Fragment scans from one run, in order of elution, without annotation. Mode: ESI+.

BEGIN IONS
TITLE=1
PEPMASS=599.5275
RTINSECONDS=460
226.953 101
239.127 46
242.088 46
249.168 56
311.257 999
311.944 54
312.155 52
312.258 200
313.273 34
352.288 49
376.336 46
517.285 48
END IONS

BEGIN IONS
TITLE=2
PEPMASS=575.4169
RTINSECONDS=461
207.088 73
214.896 74
235.124 71
288.923 113
289.178 85
333.192 69
348.299 69
376.865 73
383.279 113
384.293 74
400.850 100
423.247 81
442.882 74
510.234 76
542.343 68
551.349 74
555.103 76
575.411 999
END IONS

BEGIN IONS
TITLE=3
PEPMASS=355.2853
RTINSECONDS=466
149.952 455
196.174 524
220.940 465
241.162 465
243.210 445
256.290 386
293.240 494
309.281 455
313.296 682
313.324 475
314.180 455
314.300 623
331.302 524
331.943 505
332.305 999
338.374 386
353.264 703
353.320 396
END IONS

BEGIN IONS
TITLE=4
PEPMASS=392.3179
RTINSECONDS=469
150.087 37
178.121 36
192.136 51
206.153 67
220.167 82
221.175 273
222.182 90
223.183 37
236.164 106
238.177 51
250.179 96
264.192 60
290.214 58
374.302 234
375.312 67
389.268 42
390.266 33
392.314 999
END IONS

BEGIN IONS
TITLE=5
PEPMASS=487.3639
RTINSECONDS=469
164.107 72
175.151 65
184.024 71
230.109 62
252.158 67
270.103 65
331.107 62
365.176 76
374.076 74
374.302 226
375.066 80
376.325 51
392.323 74
413.092 65
433.860 62
484.320 62
485.341 131
487.360 999
END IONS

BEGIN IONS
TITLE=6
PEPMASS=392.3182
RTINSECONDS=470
178.121 48
192.134 39
206.148 28
220.165 55
221.175 220
222.181 110
236.161 82
250.176 238
251.181 31
262.176 56
264.193 34
276.195 37
290.208 50
347.317 29
374.302 200
375.305 38
390.251 75
392.313 999
END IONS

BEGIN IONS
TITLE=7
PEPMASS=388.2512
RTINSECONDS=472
107.964 145
144.990 155
149.100 198
164.112 151
212.124 131
221.170 158
242.213 272
242.257 158
261.162 138
262.174 999
275.943 182
276.129 155
277.124 172
316.137 138
344.904 135
370.319 158
374.301 373
376.374 138
END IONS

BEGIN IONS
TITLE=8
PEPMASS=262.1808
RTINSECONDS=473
135.066 46
151.031 37
185.068 43
219.064 46
219.096 38
220.100 47
221.940 41
260.291 41
262.178 999
END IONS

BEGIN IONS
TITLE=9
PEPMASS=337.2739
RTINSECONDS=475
97.101 78
100.077 87
119.090 80
155.158 68
193.122 78
196.168 76
214.219 72
235.130 152
293.730 72
301.320 89
302.289 74
303.293 74
315.885 78
319.292 205
328.709 102
335.256 118
335.721 76
337.272 999
END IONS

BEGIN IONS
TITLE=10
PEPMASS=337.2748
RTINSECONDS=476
97.101 89
123.116 69
154.128 88
181.087 72
191.246 60
210.201 63
259.242 83
275.110 60
301.286 77
318.935 63
319.303 117
321.271 66
321.306 66
328.196 60
334.901 70
335.207 102
335.252 153
337.271 999
END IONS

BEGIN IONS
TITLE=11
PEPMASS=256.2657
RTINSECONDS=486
102.086 42
158.155 38
176.854 42
178.914 60
195.135 40
234.807 55
237.179 44
250.136 52
256.264 999
END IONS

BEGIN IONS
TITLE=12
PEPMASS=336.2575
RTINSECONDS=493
74.066 77
94.091 107
137.097 100
152.108 87
170.151 68
177.021 78
195.093 214
212.099 94
220.937 80
224.131 342
232.926 68
239.145 80
252.905 91
258.292 69
300.893 100
316.201 71
334.240 109
336.253 999
END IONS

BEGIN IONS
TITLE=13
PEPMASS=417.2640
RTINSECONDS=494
108.949 59
137.058 53
179.186 51
181.099 69
250.115 56
288.907 59
302.920 67
304.262 62
311.828 61
328.829 78
351.295 61
376.317 163
377.339 65
379.326 59
397.324 62
414.277 69
417.260 999
END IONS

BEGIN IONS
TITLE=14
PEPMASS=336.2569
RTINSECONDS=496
165.100 35
178.802 30
182.118 37
183.118 39
194.078 35
195.091 24
224.125 260
224.164 41
225.136 26
254.255 36
258.279 53
261.259 30
272.867 35
275.127 33
301.283 30
321.312 25
334.155 44
336.253 999
END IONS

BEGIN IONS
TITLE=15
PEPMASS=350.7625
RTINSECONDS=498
132.876 514
151.175 617
160.121 632
171.066 720
205.091 558
221.113 632
237.228 558
280.258 617
282.903 588
283.151 588
289.076 617
299.276 573
303.346 544
313.189 573
317.055 646
331.302 514
334.297 558
335.288 999
END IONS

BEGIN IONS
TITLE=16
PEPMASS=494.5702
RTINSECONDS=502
162.926 65
177.116 58
193.923 49
226.950 132
243.952 55
283.161 51
288.925 207
299.155 57
355.865 48
356.917 73
357.918 65
369.349 70
381.298 48
382.287 48
424.915 58
487.809 53
492.337 90
494.564 999
END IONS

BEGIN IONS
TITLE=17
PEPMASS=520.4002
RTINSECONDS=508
179.095 90
209.102 132
226.958 105
236.121 93
264.153 103
320.128 105
334.240 106
349.258 130
391.234 88
404.346 95
442.484 106
443.846 99
489.265 88
517.298 90
518.328 216
518.370 112
518.421 105
520.399 999
END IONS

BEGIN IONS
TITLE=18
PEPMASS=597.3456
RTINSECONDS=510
200.950 30
226.954 70
245.039 44
266.215 30
271.157 28
299.066 32
325.262 29
327.235 47
354.275 29
362.856 32
393.655 35
514.997 33
562.344 35
564.810 29
572.313 57
594.862 32
595.350 40
597.339 999
END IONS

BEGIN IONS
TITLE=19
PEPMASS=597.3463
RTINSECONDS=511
111.118 22
142.936 24
217.187 22
226.950 50
248.945 25
256.966 26
306.136 22
345.248 22
359.184 22
376.270 21
410.221 24
470.833 26
491.831 23
518.331 22
554.447 21
572.927 21
595.440 37
597.339 999
END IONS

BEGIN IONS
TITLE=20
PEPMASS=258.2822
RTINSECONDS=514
98.092 66
102.008 63
123.114 69
149.014 74
178.991 59
191.990 66
201.184 79
202.001 58
204.142 68
225.160 66
226.153 64
227.022 63
241.032 66
243.057 79
256.259 74
256.299 125
258.279 999
END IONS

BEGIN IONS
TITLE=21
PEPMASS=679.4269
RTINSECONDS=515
183.102 422
217.964 385
219.177 385
253.205 367
289.160 367
311.272 385
327.155 394
339.297 403
342.877 394
347.251 348
407.038 394
447.922 358
543.969 367
560.474 367
589.721 431
634.890 376
644.919 367
677.453 999
END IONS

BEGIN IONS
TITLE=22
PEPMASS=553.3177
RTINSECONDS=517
147.000 692
188.862 826
191.103 672
215.068 788
216.917 788
243.188 768
268.891 672
298.285 788
313.271 903
383.368 826
396.891 672
418.877 999
441.183 768
476.286 672
506.823 730
551.298 519
551.624 692
END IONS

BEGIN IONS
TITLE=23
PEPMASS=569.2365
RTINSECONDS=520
151.075 42
158.957 39
191.207 47
226.953 118
227.950 42
230.928 49
252.187 49
294.942 65
362.925 116
405.959 42
409.238 42
508.329 40
525.442 42
546.689 45
563.830 46
567.345 42
567.414 46
569.228 999
END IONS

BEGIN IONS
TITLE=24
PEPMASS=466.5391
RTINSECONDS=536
107.983 60
189.160 59
227.949 56
306.281 51
324.253 65
325.232 60
334.282 57
413.286 62
432.182 67
447.366 53
462.178 59
464.378 41
466.533 999
END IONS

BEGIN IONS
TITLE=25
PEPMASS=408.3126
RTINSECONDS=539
122.056 80
139.013 75
150.088 89
164.104 102
178.120 90
181.031 92
192.138 99
221.175 603
222.178 266
236.162 248
250.178 999
251.185 189
266.171 356
324.174 68
345.207 74
362.298 186
400.802 75
406.291 105
END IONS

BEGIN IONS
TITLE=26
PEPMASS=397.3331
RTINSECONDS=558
132.984 42
197.985 45
256.966 47
314.180 75
319.185 44
331.179 39
332.840 52
337.117 59
354.185 44
379.330 51
395.271 39
397.328 999
END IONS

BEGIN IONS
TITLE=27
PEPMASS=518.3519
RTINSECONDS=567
158.964 546
211.785 466
215.103 480
237.142 640
270.308 506
271.068 466
361.261 506
367.896 693
381.292 506
515.352 999
515.542 466
516.352 346
516.401 466
516.569 493
END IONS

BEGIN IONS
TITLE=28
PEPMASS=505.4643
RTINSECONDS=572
222.080 16
226.950 24
239.130 17
256.265 19
288.922 39
298.316 16
320.873 16
349.231 20
362.909 17
382.826 18
419.329 17
441.885 17
449.896 17
453.224 17
502.204 17
502.354 26
503.335 16
505.459 999
END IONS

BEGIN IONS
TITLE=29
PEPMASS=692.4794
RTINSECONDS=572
124.987 47
226.952 127
272.943 59
345.159 55
362.924 57
421.099 50
424.832 50
430.909 63
451.104 49
488.222 51
510.894 49
556.867 49
560.877 50
584.277 55
633.232 52
690.532 61
690.792 58
692.473 999
END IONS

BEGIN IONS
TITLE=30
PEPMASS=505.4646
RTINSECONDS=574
240.264 13
243.946 13
247.180 14
252.877 14
281.025 17
308.886 14
349.991 14
373.207 12
388.838 17
414.777 14
463.229 13
502.331 15
502.385 13
503.222 14
503.315 25
503.415 12
503.492 25
505.460 999
END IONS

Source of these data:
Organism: Cyanobacteria
Instrument: maXis
Preparation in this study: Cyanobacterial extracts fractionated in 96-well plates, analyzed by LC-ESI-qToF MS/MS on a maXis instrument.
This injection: method: LC-ESI-qToF MS/MS, maXis
Study: Cyanobacteria
Repository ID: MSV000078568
